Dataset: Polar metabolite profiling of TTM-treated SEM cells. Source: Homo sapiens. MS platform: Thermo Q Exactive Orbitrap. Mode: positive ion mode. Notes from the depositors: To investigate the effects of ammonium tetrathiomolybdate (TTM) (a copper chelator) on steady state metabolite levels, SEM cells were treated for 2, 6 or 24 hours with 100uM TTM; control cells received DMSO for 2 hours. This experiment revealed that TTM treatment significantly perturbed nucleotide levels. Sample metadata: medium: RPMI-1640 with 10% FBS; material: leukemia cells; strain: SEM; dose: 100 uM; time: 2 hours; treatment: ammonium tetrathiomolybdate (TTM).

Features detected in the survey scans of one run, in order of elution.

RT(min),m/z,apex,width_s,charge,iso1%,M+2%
0.10,226.123,4.2e5,7,-,-,-
0.10,128.144,3.7e5,16,-,-,-
0.10,112.087,2.0e5,5,-,-,-
0.10,73.076,1.7e5,7,-,-,-
0.10,114.128,1.6e5,13,-,-,-
0.12,124.112,1.6e5,15,-,-,-
0.14,126.128,3.6e5,15,-,-,-
0.14,140.144,1.7e5,17,-,-,-
0.14,154.159,1.4e5,15,-,-,-
0.16,142.160,1.6e5,22,-,-,-
0.32,226.123,9.3e4,5,-,-,-
1.08,238.200,4.9e5,101,1,8,-
1.14,193.003,1.7e5,69,-,-,-
1.21,367.095,1.4e5,71,-,-,-
1.21,214.984,8.3e4,50,-,-,-
1.25,207.018,2.4e5,71,-,-,-
1.32,812.545,8.2e5,12,1,41,-
1.32,577.520,5.2e5,12,1,45,-
1.34,629.552,8.9e5,17,1,45,-
1.34,84.507,8.1e5,5,-,-,-
1.34,887.566,7.8e5,10,1,65,-
1.34,902.577,6.9e5,15,1,59,-
1.34,605.552,6.7e5,18,1,50,-
1.34,943.422,6.4e5,10,1,65,-
1.34,885.549,4.6e5,13,1,60,-
1.34,339.290,4.2e5,10,-,-,-
1.34,959.399,4.1e5,8,1,63,-
1.34,930.428,4.0e5,9,1,66,-
1.34,864.577,3.2e5,23,-,-,-
1.34,596.574,3.2e5,18,-,-,-
1.34,865.581,3.0e5,25,-,-,-
1.34,928.592,2.9e5,7,-,-,-
1.34,591.405,2.8e5,12,-,-,-
1.34,625.520,2.6e5,18,-,-,-
1.34,946.402,2.6e5,5,-,-,-
1.36,902.396,9.0e5,8,1,52,-
1.36,385.274,8.3e5,13,1,22,-
1.36,882.606,7.8e5,17,1,51,-
1.36,603.536,6.6e5,14,1,49,-
1.36,885.370,6.2e5,7,1,47,-
1.36,878.572,6.0e5,16,1,59,-
1.36,814.561,5.8e5,17,1,59,-
1.36,702.214,5.4e5,9,1,57,-
1.36,884.546,5.0e5,12,-,-,-
1.36,850.251,4.4e5,10,1,46,54
1.36,816.577,4.3e5,7,-,-,-
1.36,918.373,3.7e5,17,1,70,-
1.36,863.566,3.0e5,15,-,-,-
1.36,853.558,2.8e5,7,-,-,-
1.36,774.543,2.7e5,28,-,-,-
1.36,728.605,2.1e5,8,-,-,-
1.36,537.168,2.0e5,5,-,-,-
1.36,862.559,1.6e5,8,-,-,-
1.38,762.531,9.2e5,17,1,46,84
1.38,732.341,8.7e5,12,1,31,-
1.38,777.560,7.5e5,28,-,-,-
1.38,795.573,6.1e5,22,-,-,-
1.38,520.510,5.9e5,18,1,41,-
1.38,682.364,5.0e5,10,-,-,-
1.38,818.605,4.8e5,14,1,59,-
1.38,930.608,3.7e5,14,-,-,-
1.38,866.588,3.5e5,7,-,-,-
1.38,554.177,3.2e5,13,-,-,-
1.38,78.503,1.6e5,10,-,-,-
1.38,87.840,1.6e5,8,-,-,-
1.40,674.288,8.6e5,14,1,28,-
1.40,758.223,5.9e5,13,1,73,59
1.40,776.233,5.4e5,9,1,74,-
1.40,628.196,5.0e5,13,1,43,-
1.40,610.185,4.2e5,13,-,-,-
1.40,866.638,3.8e5,25,-,-,-
1.40,676.304,3.7e5,13,-,-,-
1.40,682.563,3.1e5,18,-,-,-
1.40,449.338,2.9e5,9,-,-,-
1.40,740.559,2.8e5,12,-,-,-
1.40,708.514,2.6e5,15,-,-,-
1.40,738.543,2.4e5,16,-,-,-
1.40,92.733,2.3e5,8,-,-,-
1.40,672.273,2.1e5,8,-,-,-
1.40,89.952,1.8e5,7,-,-,-
1.42,684.204,9.7e5,10,1,58,53
1.42,796.585,9.5e5,20,1,47,-
1.42,820.621,9.4e5,14,1,44,-
1.42,860.617,8.8e5,17,1,52,-
1.42,791.627,8.1e5,31,-,-,-
1.42,721.508,8.1e5,23,-,-,-
1.42,799.641,7.1e5,20,-,-,-
1.42,742.576,6.6e5,21,-,-,-
1.42,384.773,5.8e5,17,-,-,-
1.42,760.513,5.5e5,18,1,42,-
1.42,90.066,5.3e5,17,-,-,-
1.42,89.842,4.7e5,16,-,-,-
1.42,680.481,4.6e5,16,1,64,-
1.42,577.386,4.5e5,18,1,41,-
1.42,691.314,4.4e5,7,-,-,-
1.42,664.529,4.3e5,20,-,-,-
1.42,852.555,4.3e5,18,-,-,-
1.42,637.307,3.9e5,12,-,-,-
1.42,664.460,3.6e5,23,-,-,-
1.42,690.508,3.5e5,23,-,-,-
1.42,92.509,3.2e5,13,-,-,-
1.42,693.563,2.9e5,25,-,-,-
1.42,611.186,2.8e5,9,-,-,-
1.42,86.951,2.7e5,8,-,-,-
1.42,719.347,2.6e5,9,-,-,-
1.42,89.618,2.5e5,10,-,-,-
1.42,82.952,2.4e5,22,-,-,-
1.42,90.178,2.3e5,13,-,-,-
1.42,441.789,2.2e5,9,-,-,-
1.42,512.417,2.2e5,33,-,-,-
1.42,223.064,2.1e5,10,-,-,-
1.42,78.504,1.8e5,15,-,-,-
1.42,81.170,1.8e5,9,-,-,-
1.42,89.617,1.7e5,10,-,-,-
1.44,767.578,6.6e5,17,-,-,-
1.44,81.506,6.2e5,20,-,-,-
1.44,740.524,5.3e5,14,1,50,-
1.44,87.735,5.1e5,28,-,-,-
1.44,663.455,5.0e5,23,-,-,-
1.44,87.176,4.7e5,20,-,-,-
1.44,822.602,3.7e5,24,-,-,-
1.44,728.523,3.3e5,18,1,67,-
1.44,369.352,3.1e5,26,-,-,-
1.44,256.851,3.1e5,16,-,-,-
1.44,338.342,3.1e5,20,-,-,-
1.44,526.433,2.9e5,10,-,-,-
1.44,87.621,2.9e5,22,-,-,-
1.44,545.396,2.8e5,10,-,-,-
1.44,658.293,2.4e5,10,-,-,-
1.44,729.563,2.4e5,37,-,-,-
1.44,82.955,2.3e5,10,-,-,-
1.44,785.654,2.3e5,39,-,-,-
1.44,92.507,2.3e5,15,-,-,-
1.44,556.443,2.1e5,18,-,-,-
1.44,752.521,2.0e5,8,-,-,-
1.44,82.727,1.9e5,10,-,-,-
1.44,92.620,1.8e5,8,-,-,-
1.46,742.539,9.1e5,18,1,48,-
1.46,716.524,8.5e5,26,1,43,-
1.46,561.391,5.8e5,16,1,56,-
1.46,828.554,5.1e5,10,-,-,-
1.46,811.670,4.4e5,33,-,-,-
1.46,84.397,4.4e5,20,-,-,-
1.46,810.680,4.1e5,35,-,-,-
1.46,503.338,3.7e5,13,-,-,-
1.46,371.102,3.6e5,22,-,-,-
1.46,436.343,3.2e5,13,-,-,-
1.46,593.381,2.6e5,14,-,-,-
1.46,207.018,2.6e5,136,-,-,-
1.46,868.652,2.4e5,21,-,-,-
1.46,297.083,2.4e5,6,-,-,-
1.46,90.065,2.4e5,24,-,-,-
1.46,84.731,1.8e5,11,-,-,-
1.48,81.393,9.1e5,23,-,-,-
1.48,457.305,8.9e5,22,1,32,-
1.48,678.508,8.3e5,20,1,42,-
1.48,720.553,8.2e5,21,1,55,-
1.48,84.619,7.5e5,28,-,-,-
1.48,87.510,7.3e5,25,-,-,-
1.48,84.284,7.1e5,24,-,-,-
1.48,690.544,6.7e5,24,1,68,-
1.48,778.539,6.3e5,14,1,37,-
1.48,842.667,5.1e5,33,-,-,-
1.48,822.637,4.7e5,24,1,56,-
1.48,743.579,4.1e5,16,-,-,-
1.48,824.618,3.9e5,18,-,-,-
1.48,394.353,3.9e5,22,-,-,-
1.48,765.527,3.9e5,22,-,-,-
1.48,438.380,3.4e5,39,-,-,-
1.48,424.364,3.1e5,29,-,-,-
1.48,84.395,2.9e5,28,-,-,-
1.48,764.559,2.7e5,17,-,-,-
1.48,87.734,2.7e5,43,-,-,-
1.48,89.841,2.7e5,23,-,-,-
1.48,89.954,2.6e5,12,-,-,-
1.48,84.732,2.6e5,14,-,-,-
1.48,468.391,2.5e5,46,-,-,-
1.48,650.441,2.2e5,9,-,-,-
1.48,82.956,2.2e5,22,-,-,-
1.48,570.459,2.2e5,14,-,-,-
1.48,818.572,2.0e5,17,-,-,-
1.48,676.455,2.0e5,14,-,-,-
1.50,771.573,8.5e5,35,-,-,-
1.50,78.175,7.2e5,30,-,-,-
1.50,846.669,7.2e5,60,-,-,-
1.50,754.538,7.1e5,21,1,61,-
1.50,801.621,6.4e5,24,1,47,-
1.50,728.559,6.4e5,39,-,-,-
1.50,764.600,4.4e5,24,-,-,-
1.50,81.505,3.7e5,25,-,-,-
1.50,756.587,3.1e5,39,-,-,-
1.50,78.286,3.0e5,23,-,-,-
1.50,87.174,2.6e5,24,-,-,-
1.50,700.527,2.3e5,18,-,-,-
1.50,79.841,2.3e5,10,-,-,-
1.50,90.290,2.1e5,18,-,-,-
1.50,81.170,2.1e5,5,-,-,-
1.50,884.615,2.0e5,15,-,-,-
1.50,826.633,2.0e5,10,-,-,-
1.50,90.177,1.7e5,14,-,-,-
